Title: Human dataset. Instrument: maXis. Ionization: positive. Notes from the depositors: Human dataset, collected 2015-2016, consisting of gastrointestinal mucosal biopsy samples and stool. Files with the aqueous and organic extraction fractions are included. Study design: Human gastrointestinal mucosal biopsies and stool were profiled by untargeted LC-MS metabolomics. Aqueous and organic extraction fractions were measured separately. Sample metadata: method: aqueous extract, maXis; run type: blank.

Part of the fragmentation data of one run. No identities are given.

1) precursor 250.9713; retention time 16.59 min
115.959 : 100 / 133.969 : 30 / 116.961 : 10 / 113.963 : 8 / 131.972 : 7 / 97.941 : 6 / 145.079 : 6 / 188.932 : 6 / 212.018 : 6 / 150.965 : 6 / 97.968 : 6 / 110.960 : 6 / 117.961 : 6 / 128.892 : 5 / 203.935 : 5 / 187.931 : 5 / 188.911 : 5 / 138.892 : 5 / 132.941 : 5 / 137.966 : 5 / 176.980 : 5 / 174.897 : 5

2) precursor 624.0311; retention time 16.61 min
622.029 : 100 / 540.004 : 12 / 477.988 : 5 / 558.014 : 4 / 393.969 : 3 / 475.993 : 3 / 455.986 : 3 / 624.031 : 2

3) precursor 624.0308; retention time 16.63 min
622.029 : 100 / 540.004 : 11 / 477.988 : 5 / 558.015 : 4 / 475.992 : 3 / 393.969 : 3 / 455.985 : 3 / 624.030 : 2 / 413.974 : 2

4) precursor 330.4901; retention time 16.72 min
208.883 : 100 / 226.893 : 85 / 190.872 : 63 / 172.862 : 55 / 264.873 : 34 / 246.860 : 33 / 254.887 : 28 / 236.874 : 25 / 202.871 : 24 / 218.868 : 23 / 156.869 : 21 / 128.872 : 19 / 238.893 : 17 / 283.896 : 17 / 180.885 : 17 / 194.886 : 17 / 265.869 : 16 / 189.872 : 16 / 200.868 : 16 / 220.883 : 16 / 162.876 : 15 / 178.872 : 14

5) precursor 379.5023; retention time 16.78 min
115.959 : 100 / 133.969 : 53 / 337.181 : 38 / 331.206 : 29 / 243.942 : 28 / 311.952 : 27 / 229.920 : 27 / 285.959 : 26 / 313.203 : 25 / 295.135 : 24 / 159.001 : 24 / 334.153 : 24 / 331.951 : 23 / 212.915 : 23 / 373.962 : 22 / 269.940 : 21 / 176.896 : 19 / 233.791 : 19 / 335.165 : 19 / 276.970 : 18 / 355.952 : 18 / 143.996 : 18

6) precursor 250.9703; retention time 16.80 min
115.959 : 100 / 133.968 : 35 / 98.959 : 10 / 128.900 : 8 / 229.990 : 8 / 61.064 : 8 / 210.954 : 8 / 194.974 : 7 / 102.985 : 7 / 131.969 : 7 / 173.960 : 7 / 190.930 : 7 / 117.958 : 7 / 134.892 : 7 / 227.860 : 7 / 227.953 : 7 / 137.011 : 7 / 202.867 : 7 / 226.919 : 7 / 113.965 : 6 / 105.875 : 6 / 114.962 : 6

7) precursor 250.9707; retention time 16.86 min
115.959 : 100 / 133.970 : 53 / 113.963 : 29 / 116.963 : 21 / 117.956 : 16 / 185.925 : 14 / 208.933 : 11 / 169.900 : 10 / 175.037 : 10 / 135.867 : 9 / 154.910 : 9 / 158.969 : 9 / 134.973 : 8 / 186.979 : 8 / 140.017 : 8 / 191.939 : 8 / 137.964 : 8 / 167.935 : 8 / 114.963 : 7 / 177.911 : 7 / 201.952 : 7 / 132.971 : 7

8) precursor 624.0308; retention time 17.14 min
622.029 : 100 / 540.004 : 12 / 477.987 : 5 / 558.013 : 4 / 455.984 : 3 / 475.992 : 3 / 393.968 : 3

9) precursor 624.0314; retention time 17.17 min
622.029 : 100 / 540.004 : 12 / 477.987 : 4 / 558.014 : 4 / 393.969 : 3 / 475.991 : 3 / 455.985 : 3 / 624.031 : 2

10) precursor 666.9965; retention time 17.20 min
622.025 : 100 / 624.034 : 18 / 540.001 : 11 / 623.028 : 10 / 602.017 : 7 / 541.014 : 6 / 623.092 : 5 / 519.983 : 4 / 351.947 : 4 / 583.060 : 4 / 393.963 : 4 / 622.142 : 4 / 488.878 : 4 / 582.028 : 4 / 328.831 : 3 / 353.952 : 3 / 610.641 : 3 / 471.888 : 3 / 637.494 : 3 / 246.853 : 3 / 270.978 : 3 / 497.047 : 3

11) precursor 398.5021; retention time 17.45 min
115.959 : 100 / 113.962 : 23 / 131.975 : 22 / 133.973 : 21 / 186.967 : 16 / 246.912 : 16 / 329.951 : 15 / 116.970 : 15 / 194.969 : 14 / 395.971 : 14 / 309.951 : 13 / 248.978 : 13 / 349.957 : 13 / 295.971 : 12 / 290.928 : 12 / 229.920 : 12 / 287.950 : 12 / 353.958 : 12 / 254.923 : 12 / 331.954 : 11 / 333.956 : 11 / 243.940 : 11

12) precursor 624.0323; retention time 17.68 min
622.029 : 100 / 540.005 : 13 / 477.988 : 5 / 558.015 : 4 / 475.991 : 3 / 455.986 : 3 / 393.970 : 3 / 624.033 : 2

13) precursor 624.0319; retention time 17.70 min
622.029 : 100 / 540.004 : 12 / 477.987 : 5 / 558.015 : 4 / 393.970 : 4 / 455.987 : 3 / 475.992 : 2 / 624.033 : 2

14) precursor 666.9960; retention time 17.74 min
622.027 : 100 / 345.167 : 15 / 455.976 : 12 / 540.002 : 11 / 169.097 : 10 / 575.306 : 10 / 477.987 : 9 / 321.195 : 9 / 341.388 : 9 / 522.310 : 9 / 540.095 : 9 / 251.866 : 9 / 355.199 : 9 / 571.332 : 9 / 338.263 : 8 / 472.026 : 8 / 120.077 : 8 / 498.973 : 8 / 181.063 : 8 / 290.974 : 8 / 152.066 : 8 / 205.134 : 8

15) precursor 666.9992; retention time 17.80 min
622.025 : 100 / 539.992 : 16 / 541.002 : 16 / 623.029 : 16 / 393.971 : 11 / 561.120 : 10 / 197.095 : 10 / 137.053 : 10 / 466.240 : 10 / 602.027 : 10 / 303.900 : 9 / 490.797 : 9 / 336.958 : 9 / 544.808 : 9 / 647.289 : 9 / 157.132 : 9 / 264.733 : 8 / 420.215 : 8 / 481.588 : 8 / 504.360 : 8 / 251.112 : 8 / 254.095 : 8

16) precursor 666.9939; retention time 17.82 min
622.027 : 100 / 540.003 : 19 / 623.021 : 12 / 622.094 : 12 / 457.970 : 11 / 121.083 : 9 / 133.068 : 9 / 513.382 : 8 / 343.007 : 8 / 387.032 : 8 / 541.010 : 8 / 365.663 : 7 / 530.808 : 7 / 584.180 : 7 / 129.067 : 7 / 602.029 : 7 / 189.086 : 6 / 396.237 : 6 / 455.724 : 6 / 287.030 : 6 / 334.166 : 6 / 335.945 : 6

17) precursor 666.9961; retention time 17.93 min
622.026 : 100 / 623.039 : 12 / 223.136 : 12 / 335.170 : 11 / 406.884 : 10 / 355.199 : 10 / 403.155 : 10 / 545.987 : 10 / 489.798 : 10 / 373.966 : 9 / 539.995 : 9 / 273.139 : 9 / 353.157 : 9 / 229.069 : 9 / 393.969 : 9 / 616.314 : 9 / 380.665 : 9 / 373.793 : 9 / 230.102 : 8 / 269.088 : 8 / 623.113 : 8 / 548.773 : 8

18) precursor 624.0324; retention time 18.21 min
622.029 : 100 / 540.005 : 13 / 477.988 : 6 / 558.015 : 4 / 393.969 : 3 / 475.992 : 3 / 455.986 : 3 / 415.971 : 2 / 413.975 : 2 / 624.032 : 2

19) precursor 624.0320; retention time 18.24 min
622.029 : 100 / 540.004 : 13 / 477.988 : 5 / 558.015 : 5 / 455.985 : 3 / 475.992 : 3 / 393.969 : 3 / 413.975 : 2 / 624.031 : 2

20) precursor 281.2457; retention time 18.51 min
149.023 : 100 / 150.026 : 37 / 121.099 : 16 / 149.059 : 9 / 111.082 : 9 / 121.030 : 8 / 232.899 : 8 / 177.171 : 8 / 146.072 : 8 / 212.097 : 7 / 128.060 : 7 / 151.029 : 7 / 204.870 : 7 / 131.089 : 6 / 238.870 : 6 / 165.123 : 6 / 171.005 : 6 / 238.250 : 6 / 135.118 : 6 / 206.084 : 6 / 217.863 : 6 / 247.242 : 6

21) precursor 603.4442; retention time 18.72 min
603.444 : 100 / 301.139 : 9 / 100.955 : 7 / 456.020 : 6 / 419.313 : 6 / 367.854 : 5 / 461.141 : 5 / 176.984 : 5 / 193.121 : 5 / 323.199 : 5 / 137.133 : 5 / 304.929 : 5 / 192.936 : 5 / 362.181 : 5 / 493.671 : 5 / 300.240 : 5 / 386.749 : 5 / 450.658 : 5 / 481.692 : 5 / 289.952 : 4 / 333.253 : 4 / 190.964 : 4

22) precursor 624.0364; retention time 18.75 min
622.032 : 100 / 540.008 : 13 / 477.990 : 6 / 558.018 : 4 / 475.995 : 3 / 393.971 : 3 / 413.977 : 3 / 455.988 : 3

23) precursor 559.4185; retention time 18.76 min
559.421 : 100 / 459.286 : 11 / 215.145 : 11 / 448.672 : 10 / 215.904 : 10 / 407.034 : 9 / 503.377 : 9 / 361.224 : 8 / 192.864 : 8 / 358.712 : 8 / 517.133 : 8 / 232.088 : 8 / 249.074 : 8 / 423.050 : 8 / 503.127 : 8 / 203.071 : 8 / 403.325 : 8 / 301.226 : 8 / 464.266 : 8 / 171.030 : 8 / 343.145 : 7 / 552.236 : 7

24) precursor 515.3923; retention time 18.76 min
515.392 : 100 / 473.293 : 19 / 228.234 : 14 / 109.103 : 13 / 195.142 : 13 / 351.265 : 12 / 171.058 : 12 / 241.246 : 12 / 175.004 : 12 / 414.107 : 11 / 195.073 : 11 / 332.256 : 11 / 382.247 : 11 / 393.072 : 11 / 216.059 : 10 / 416.367 : 10 / 148.979 : 10 / 315.226 : 10 / 327.020 : 10 / 401.196 : 10 / 173.930 : 10 / 293.858 : 10

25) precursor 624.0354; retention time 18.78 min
622.033 : 100 / 540.008 : 12 / 477.991 : 4 / 558.018 : 4 / 393.971 : 3 / 475.995 : 3 / 455.989 : 2 / 624.034 : 2 / 413.977 : 2

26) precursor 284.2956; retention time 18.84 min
284.295 : 100 / 282.223 : 30 / 220.871 : 28 / 192.877 : 24 / 210.884 : 23 / 134.098 : 23 / 115.963 : 19 / 204.865 : 19 / 202.872 : 17 / 163.150 : 15 / 230.869 : 15 / 103.059 : 14 / 215.889 : 14 / 243.885 : 13 / 222.861 : 13 / 98.960 : 12 / 95.088 : 11 / 130.123 : 11 / 216.886 : 11 / 97.102 : 10 / 116.974 : 10 / 256.899 : 10

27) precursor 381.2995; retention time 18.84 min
338.342 : 100 / 321.318 : 74 / 115.964 : 72 / 303.297 : 57 / 189.186 : 50 / 121.122 : 48 / 179.022 : 48 / 189.003 : 48 / 125.098 : 47 / 147.115 : 47 / 168.100 : 47 / 379.180 : 45 / 185.015 : 45 / 363.340 : 45 / 91.051 : 44 / 167.151 : 44 / 156.181 : 43 / 249.081 : 43 / 214.257 : 42 / 116.988 : 41 / 271.787 : 40 / 107.084 : 39

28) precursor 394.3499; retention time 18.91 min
394.351 : 100 / 134.098 : 13 / 322.255 : 6 / 115.968 : 5 / 323.259 : 5 / 379.267 : 5 / 324.270 : 5 / 184.076 : 5 / 135.099 : 5 / 189.005 : 4 / 173.014 : 4 / 174.995 : 4 / 356.925 : 3 / 257.184 : 3 / 308.827 : 3 / 123.083 : 3 / 140.987 : 3 / 235.097 : 3 / 271.228 : 3 / 334.850 : 3 / 282.223 : 3 / 193.127 : 3

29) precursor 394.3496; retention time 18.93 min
394.350 : 100 / 134.099 : 19 / 323.260 : 8 / 322.258 : 6 / 135.103 : 3 / 257.107 : 2 / 189.006 : 2 / 115.965 : 2 / 149.023 : 2 / 287.310 : 2 / 256.273 : 1 / 210.128 : 1 / 391.071 : 1 / 197.011 : 1 / 151.030 : 1 / 191.023 : 1 / 199.003 : 1 / 281.213 : 1 / 291.160 : 1 / 153.001 : 1 / 274.205 : 1 / 390.910 : 1

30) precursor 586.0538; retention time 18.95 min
558.021 : 100 / 586.053 : 60 / 475.998 : 25 / 455.987 : 21 / 393.976 : 20 / 560.033 : 17 / 235.927 : 16 / 125.998 : 15 / 272.109 : 15 / 331.965 : 14 / 559.032 : 14 / 310.965 : 14 / 226.988 : 13 / 558.108 : 13 / 543.498 : 13 / 257.157 : 13 / 296.318 : 13 / 305.966 : 13 / 289.907 : 12 / 317.934 : 12 / 352.940 : 12 / 538.380 : 12

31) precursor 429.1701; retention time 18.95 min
146.916 : 100 / 426.305 : 90 / 415.146 : 83 / 165.127 : 79 / 290.116 : 72 / 121.065 : 70 / 133.962 : 70 / 287.138 : 70 / 261.190 : 69 / 363.209 : 67 / 173.099 : 66 / 209.019 : 66 / 136.053 : 65 / 135.079 : 64 / 319.115 : 64 / 341.125 : 63 / 374.115 : 63 / 162.993 : 62 / 283.124 : 62 / 133.106 : 61 / 398.345 : 61 / 185.108 : 60

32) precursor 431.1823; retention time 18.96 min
431.186 : 100 / 415.153 : 24 / 416.151 : 16 / 337.921 : 12 / 428.385 : 11 / 125.963 : 10 / 299.266 : 10 / 310.956 : 10 / 135.079 : 10 / 364.101 : 10 / 429.331 : 10 / 133.963 : 10 / 279.228 : 10 / 309.216 : 10 / 356.269 : 10 / 190.019 : 9 / 131.960 : 9 / 205.035 : 9 / 250.081 : 9 / 315.268 : 9 / 204.122 : 9 / 257.121 : 9

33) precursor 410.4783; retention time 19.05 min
410.479 : 100 / 184.076 : 16 / 201.018 : 12 / 125.006 : 10 / 327.241 : 9 / 179.996 : 9 / 207.065 : 8 / 212.272 : 8 / 189.011 : 8 / 368.978 : 8 / 376.708 : 8 / 113.006 : 8 / 271.925 : 8 / 165.162 : 7 / 99.082 : 7 / 331.316 : 7 / 155.141 : 7 / 243.091 : 7 / 170.845 : 7 / 104.110 : 6 / 214.244 : 6 / 134.022 : 6

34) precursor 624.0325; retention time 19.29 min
622.029 : 100 / 540.005 : 13 / 477.986 : 6 / 558.014 : 5 / 393.969 : 4 / 475.993 : 4 / 455.987 : 3 / 624.033 : 3 / 413.977 : 3 / 415.972 : 2

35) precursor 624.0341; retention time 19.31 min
622.029 : 100 / 540.004 : 16 / 558.015 : 5 / 477.987 : 5 / 393.969 : 4 / 475.991 : 3 / 413.976 : 3 / 455.985 : 3 / 415.972 : 3 / 624.030 : 2 / 331.952 : 2

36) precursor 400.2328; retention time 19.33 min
115.963 : 100 / 117.959 : 70 / 116.971 : 43 / 126.966 : 35 / 118.965 : 34 / 373.961 : 29 / 311.946 : 24 / 119.955 : 23 / 317.987 : 21 / 307.976 : 21 / 131.974 : 21 / 133.969 : 21 / 247.933 : 20 / 375.957 : 20 / 246.920 : 19 / 290.927 : 18 / 265.938 : 18 / 393.967 : 17 / 395.963 : 17 / 269.938 : 17 / 177.981 : 17 / 313.948 : 17

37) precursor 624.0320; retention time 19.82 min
622.029 : 100 / 540.005 : 13 / 477.988 : 6 / 558.015 : 5 / 393.970 : 3 / 475.992 : 3 / 455.986 : 3 / 415.970 : 2 / 624.031 : 2 / 413.975 : 2

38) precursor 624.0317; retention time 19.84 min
622.029 : 100 / 540.005 : 12 / 477.989 : 6 / 558.015 : 5 / 393.970 : 4 / 475.993 : 3 / 415.970 : 3 / 455.986 : 2 / 624.032 : 2 / 413.976 : 2
